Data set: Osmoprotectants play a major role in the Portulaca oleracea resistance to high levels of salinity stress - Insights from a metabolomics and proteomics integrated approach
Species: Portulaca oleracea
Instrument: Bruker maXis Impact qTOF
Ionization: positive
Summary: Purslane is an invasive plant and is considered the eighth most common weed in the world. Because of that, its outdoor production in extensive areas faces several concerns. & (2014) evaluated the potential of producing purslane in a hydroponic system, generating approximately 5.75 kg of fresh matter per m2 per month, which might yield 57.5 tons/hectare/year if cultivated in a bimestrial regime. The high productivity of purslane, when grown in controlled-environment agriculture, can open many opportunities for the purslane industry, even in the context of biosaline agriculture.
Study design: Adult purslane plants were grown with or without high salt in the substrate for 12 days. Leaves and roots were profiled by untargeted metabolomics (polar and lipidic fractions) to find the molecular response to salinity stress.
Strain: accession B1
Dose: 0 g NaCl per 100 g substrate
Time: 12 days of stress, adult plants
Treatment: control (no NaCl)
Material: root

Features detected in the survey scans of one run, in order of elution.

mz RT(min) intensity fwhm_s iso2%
409.3 4.76 1.7e3 4 -
758.2 4.76 8.1e2 17 -
424.4 4.76 8.1e2 7 -
315.2 4.77 9.8e2 4 -
362.9 4.78 1.2e3 8 -
495.8 4.79 9.8e2 16 -
1071.8 4.79 9.3e2 6 -
719.9 4.80 1.3e3 31 -
430.9 4.80 1.1e3 4 -
751.5 4.80 9.8e2 30 -
642.8 4.80 1.2e3 21 -
623.5 4.80 1.0e3 4 -
720.5 4.80 1.0e3 6 -
378.9 4.80 8.7e2 12 -
482.4 4.81 1.3e3 107 -
299.2 4.81 9.6e2 6 -
816.6 4.82 9.5e2 5 -
797.2 4.82 9.0e2 34 -
372.9 4.82 8.6e2 6 -
307.2 4.83 2.0e3 5 -
409.3 4.84 1.9e3 3 -
430.9 4.84 9.9e2 5 -
913.7 4.85 1.0e3 36 -
700.5 4.85 8.4e2 7 -
397.3 4.85 8.3e2 7 -
409.3 4.86 2.3e3 2 -
856.0 4.86 8.8e2 5 -
490.9 4.87 1.1e3 19 -
353.3 4.87 8.8e2 4 -
301.1 4.88 2.1e3 9 -
285.0 4.88 2.1e3 29 -
1013.2 4.89 1.2e3 20 -
373.9 4.89 8.3e2 4 -
739.5 4.90 1.3e3 80 -
286.1 4.90 9.5e2 6 -
1099.8 4.90 9.6e2 7 -
766.7 4.90 9.4e2 4 -
362.9 4.92 1.9e3 7 -
954.7 4.92 1.3e3 21 -
315.2 4.92 1.0e3 35 -
